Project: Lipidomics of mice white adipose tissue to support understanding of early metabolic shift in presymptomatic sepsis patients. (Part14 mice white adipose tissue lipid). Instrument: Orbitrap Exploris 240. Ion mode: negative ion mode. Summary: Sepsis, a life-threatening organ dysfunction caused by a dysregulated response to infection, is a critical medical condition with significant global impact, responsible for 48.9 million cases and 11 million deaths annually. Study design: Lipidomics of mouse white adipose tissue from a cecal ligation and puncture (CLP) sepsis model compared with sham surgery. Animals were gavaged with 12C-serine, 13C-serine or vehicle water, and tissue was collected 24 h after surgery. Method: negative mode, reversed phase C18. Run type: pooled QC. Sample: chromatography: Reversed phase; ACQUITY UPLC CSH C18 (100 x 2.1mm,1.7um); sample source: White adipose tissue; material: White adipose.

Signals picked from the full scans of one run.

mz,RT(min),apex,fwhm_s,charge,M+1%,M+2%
1174.152,10.62,3.3e5,10,-,-,-
1029.169,10.63,1.3e6,14,-,-,-
952.234,10.63,7.5e5,14,-,-,-
801.126,10.63,7.0e5,13,-,-,-
1144.082,10.63,6.6e5,27,-,-,-
879.213,10.63,3.9e5,15,-,-,-
594.123,10.63,3.5e5,17,-,-,-
1101.211,10.64,4.0e5,13,-,-,-
864.165,10.64,3.5e5,5,1,56,-
1175.172,10.65,6.3e5,13,-,-,-
802.127,10.65,5.8e5,11,-,-,-
641.107,10.67,1.6e6,9,1,57,47
982.227,10.67,3.5e5,5,1,93,-
951.232,10.68,6.2e5,21,-,-,-
505.051,10.68,4.3e5,8,-,-,-
945.182,10.70,4.0e5,8,1,63,38
1124.171,10.71,2.6e6,19,1,105,90
792.553,10.71,5.8e5,11,1,69,-
1176.173,10.71,4.7e5,15,1,114,-
949.164,10.71,3.5e5,6,1,89,-
1011.201,10.72,3.0e6,10,1,92,91
875.145,10.72,2.4e6,11,1,80,87
803.104,10.72,1.9e6,11,1,77,67
1111.106,10.72,6.5e5,32,1,37,-
1110.106,10.75,1.2e6,32,-,-,-
806.103,10.75,6.1e5,10,1,46,-
1003.169,10.75,4.0e5,9,1,65,-
1138.063,10.80,5.4e5,9,1,72,-
1129.177,10.80,4.8e5,14,-,-,-
1148.092,10.80,4.5e5,12,1,68,45
1136.063,10.80,3.6e5,8,-,-,-
584.526,10.82,6.2e5,10,1,47,-
1137.065,10.83,3.5e5,8,-,-,-
788.581,10.87,4.7e5,14,1,52,14
996.077,10.93,3.3e5,14,1,90,91
891.176,10.96,2.2e6,8,1,84,-
743.139,10.97,3.1e6,10,1,68,56
801.126,10.97,1.5e6,10,-,-,-
802.127,10.97,1.3e6,9,1,73,-
705.512,10.97,1.2e6,12,1,45,13
935.112,10.97,5.9e5,25,1,94,80
777.473,10.98,5.0e5,12,-,-,-
764.581,10.98,4.2e5,14,1,48,-
1131.133,10.99,3.1e6,9,1,96,103
776.340,10.99,1.0e6,14,1,49,97
256.955,10.99,4.3e5,37,-,-,-
1199.119,11.00,5.2e5,11,1,101,-
210.950,11.00,4.5e5,109,-,-,-
786.369,11.01,6.8e5,14,1,54,72
877.214,11.01,5.0e5,14,1,76,-
1202.119,11.01,3.5e5,10,1,64,35
1013.086,11.01,3.2e5,10,1,81,93
810.526,11.02,6.0e5,11,-,-,-
872.497,11.04,3.9e5,10,-,-,-
206.973,11.05,2.1e6,102,-,-,-
1178.176,11.05,3.7e5,20,-,-,-
856.607,11.06,5.8e5,13,1,56,17
818.591,11.06,5.7e5,14,-,-,-
1139.154,11.07,1.1e6,23,1,91,99
1088.160,11.07,6.7e5,23,-,-,-
1061.138,11.07,5.9e5,20,1,87,-
1191.100,11.07,3.4e5,21,1,83,101
1063.136,11.08,7.2e5,21,1,68,54
1089.161,11.10,7.2e5,24,1,90,-
750.544,11.11,2.2e6,12,1,47,13
1160.054,11.12,3.7e5,10,1,105,-
1162.055,11.13,4.9e5,11,1,74,53
774.544,11.14,1.5e6,12,1,53,17
1091.158,11.17,4.0e5,27,-,-,-
1021.184,11.20,3.3e5,20,1,69,56
983.205,11.21,8.0e5,12,1,96,82
1198.030,11.23,1.2e6,13,1,75,-
1206.061,11.23,5.1e5,16,1,94,-
1196.031,11.24,7.9e5,12,1,97,-
1208.059,11.24,6.4e5,14,1,69,53
1187.135,11.24,4.9e5,16,1,102,92
1201.028,11.24,4.9e5,13,-,-,-
1200.029,11.27,7.5e5,13,-,-,-
1188.002,11.29,3.3e5,12,1,73,74
215.868,11.34,3.5e5,99,-,-,-
1075.166,11.37,8.1e5,12,1,48,22
1071.169,11.40,2.6e6,11,1,95,96
978.018,11.45,9.4e5,12,1,78,68
1070.114,11.45,4.0e5,11,-,-,-
1072.103,11.45,3.9e5,18,-,-,-
986.048,11.46,3.1e6,13,1,87,-
996.077,11.46,2.9e6,12,1,82,96
977.153,11.46,2.2e6,12,1,83,70
1006.105,11.46,1.1e6,10,1,78,63
1010.130,11.46,7.0e5,12,1,78,96
976.020,11.46,6.1e5,12,1,78,-
1002.096,11.46,3.7e5,12,1,58,61
789.144,11.47,4.1e5,9,1,72,55
815.178,11.48,8.5e5,10,1,81,66
861.183,11.49,1.0e6,10,-,-,-
862.184,11.49,9.2e5,10,1,81,41
1080.142,11.49,4.4e5,11,1,92,-
949.159,11.54,5.4e5,14,1,82,76
205.840,11.68,4.2e5,83,-,-,-
1152.025,11.71,4.7e5,13,1,81,67
1140.154,11.72,4.8e5,25,-,-,-
219.845,11.74,6.0e5,102,-,-,-
207.837,11.74,4.3e5,82,-,-,-
1162.055,11.76,3.8e5,12,1,75,-
955.121,11.78,6.5e5,20,-,-,-
1139.154,11.78,5.1e5,25,-,-,-
1141.152,11.78,4.5e5,26,1,59,-
1063.137,11.78,4.1e5,23,1,65,47
1131.131,11.79,3.9e5,15,1,103,110
844.607,11.82,4.3e5,14,1,52,-
700.528,11.83,3.5e6,13,1,44,12
953.121,11.84,7.5e5,20,-,-,-
221.842,11.84,4.1e5,103,-,-,-
1028.160,11.85,3.0e6,18,1,57,29
956.122,11.85,3.9e5,18,-,-,-
1198.030,11.87,8.1e5,13,1,81,67
954.122,11.87,7.5e5,19,-,-,-
1206.059,11.87,3.5e5,12,1,108,-
1196.031,11.88,5.8e5,12,1,96,-
768.555,11.90,5.0e5,13,-,-,-
1187.136,11.90,3.3e5,17,-,-,-
1071.169,11.92,5.4e5,24,1,88,-
1115.212,11.97,7.8e5,11,1,102,105
1229.204,11.97,4.9e5,12,1,105,-
1242.075,11.97,4.1e5,11,1,85,69
1161.218,11.99,4.1e5,11,1,101,-
1250.106,11.99,3.4e5,12,1,104,-
1146.102,12.00,4.5e5,35,-,-,-
1148.109,12.03,5.5e5,18,1,74,-
1147.104,12.03,4.7e5,34,-,-,-
1093.202,12.03,3.8e5,12,1,88,-
817.157,12.03,3.3e5,15,-,-,-
818.531,12.05,3.8e5,12,1,46,14
1057.224,12.06,8.6e5,13,1,104,100
1171.217,12.06,4.1e5,14,1,106,-
1139.064,12.13,1.3e6,14,-,-,-
1110.123,12.13,9.3e5,15,1,93,88
1102.088,12.14,2.2e6,12,1,72,-
1100.090,12.14,1.9e6,12,-,-,-
1030.191,12.14,1.5e6,11,-,-,-
1090.060,12.14,9.4e5,11,-,-,-
803.628,12.14,8.2e5,12,1,48,14
876.145,12.14,7.3e5,15,1,82,50
1105.087,12.14,6.0e5,12,-,-,-
804.105,12.14,4.2e5,12,1,80,42
1142.061,12.14,3.9e5,12,1,49,33
1131.172,12.14,3.8e5,12,1,50,-
1100.176,12.14,3.7e5,12,1,107,-
965.195,12.15,3.1e6,12,-,-,-
967.193,12.15,2.6e6,14,1,65,34
1079.188,12.15,1.8e6,12,1,88,-
1093.059,12.15,1.1e6,12,-,-,-
896.154,12.15,9.9e5,11,1,48,-
1130.032,12.15,5.2e5,14,-,-,-
1006.169,12.15,4.1e5,12,1,49,26
1002.172,12.16,1.3e6,12,-,-,-
1126.035,12.16,4.5e5,14,-,-,-
726.544,12.17,5.5e5,16,1,48,13
966.195,12.18,2.7e6,14,-,-,-
1101.090,12.18,1.8e6,12,-,-,-
1138.063,12.18,1.8e6,13,-,-,-
1003.170,12.18,1.6e6,12,1,71,54
1029.189,12.18,1.5e6,8,-,-,-
1136.065,12.18,1.3e6,14,1,90,-
1127.169,12.18,1.3e6,13,1,93,88
1140.062,12.18,1.1e6,13,1,56,-
1094.057,12.18,9.9e5,11,1,62,37
1031.192,12.18,9.3e5,11,1,60,30
1128.037,12.18,7.2e5,14,1,81,-
1131.031,12.18,3.6e5,12,1,55,-
1099.179,12.18,3.5e5,12,-,-,-
893.155,12.19,2.1e6,11,1,80,73
1081.192,12.19,1.5e6,13,1,65,-
1001.171,12.19,1.4e6,12,-,-,-
1092.058,12.19,1.4e6,12,-,-,-
1091.061,12.19,9.8e5,12,-,-,-
875.144,12.19,8.8e5,14,-,-,-
803.104,12.19,5.3e5,11,-,-,-
1127.042,12.19,4.3e5,11,-,-,-
1070.111,12.24,4.5e5,14,1,78,102
1062.066,12.24,3.9e5,12,1,68,50
806.591,12.25,7.5e5,14,1,43,15
1198.028,12.28,6.8e5,11,1,82,63
1196.029,12.28,4.6e5,12,-,-,-
1208.057,12.30,3.4e5,13,1,80,54
1030.161,12.31,6.9e5,7,1,44,-
1197.030,12.31,4.5e5,12,-,-,-
1164.216,12.32,6.3e5,14,1,64,-
1180.206,12.32,3.6e5,13,1,64,41
1161.218,12.33,8.3e5,12,1,107,-
1163.216,12.36,9.2e5,12,-,-,-
1115.212,12.36,8.6e5,12,1,104,98
1242.075,12.36,7.9e5,12,1,85,74
1229.204,12.36,5.7e5,13,1,102,-
1153.187,12.36,5.5e5,12,1,76,58
1251.106,12.36,4.9e5,12,-,-,-
1231.199,12.37,7.7e5,12,1,76,56
1252.104,12.37,6.2e5,11,1,77,59
1240.076,12.37,4.5e5,12,-,-,-
1179.205,12.37,3.6e5,9,-,-,-
